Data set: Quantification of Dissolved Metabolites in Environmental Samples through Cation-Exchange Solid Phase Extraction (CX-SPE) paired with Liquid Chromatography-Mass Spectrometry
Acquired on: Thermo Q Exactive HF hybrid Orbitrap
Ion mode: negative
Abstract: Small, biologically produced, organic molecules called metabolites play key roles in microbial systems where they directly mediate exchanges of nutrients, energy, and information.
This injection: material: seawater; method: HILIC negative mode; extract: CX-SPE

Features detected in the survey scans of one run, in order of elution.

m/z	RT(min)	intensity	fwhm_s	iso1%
176.997	14.92	1.0e5	8	-
470.898	14.92	6.5e4	8	-
152.917	14.92	5.5e4	8	-
126.030	14.92	5.0e4	8	-
684.972	14.94	1.4e5	15	-
61.036	14.94	1.1e5	16	-
198.919	14.94	6.1e4	10	-
120.937	14.96	2.1e5	16	-
114.935	14.96	1.1e5	25	-
232.883	14.96	6.6e4	15	-
214.080	14.97	2.5e5	396	-
233.972	14.97	1.2e5	10	-
184.991	14.99	1.9e5	13	-
185.999	14.99	8.1e4	10	-
176.933	14.99	7.2e4	13	-
245.972	14.99	4.6e4	19	-
230.997	15.01	3.2e5	15	-
61.027	15.01	1.1e5	15	-
492.880	15.01	1.0e5	14	-
196.976	15.01	9.9e4	11	-
218.944	15.01	8.4e4	4	-
612.829	15.01	6.6e4	12	-
197.971	15.01	4.4e4	4	-
114.994	15.02	1.9e5	12	-
190.965	15.02	1.5e5	11	-
288.950	15.02	1.2e5	8	-
253.915	15.02	1.1e5	4	-
87.008	15.02	1.1e5	110	-
346.872	15.02	4.9e4	6	-
91.021	15.04	1.2e5	596	-
254.912	15.04	9.1e4	4	-
138.984	15.04	7.1e4	11	-
132.029	15.04	6.6e4	6	-
576.758	15.04	5.9e4	7	-
238.891	15.06	2.6e5	18	-
139.006	15.06	1.2e5	38	-
358.841	15.06	1.0e5	7	-
210.972	15.06	7.0e4	8	-
478.791	15.06	6.8e4	8	-
348.903	15.06	6.6e4	6	-
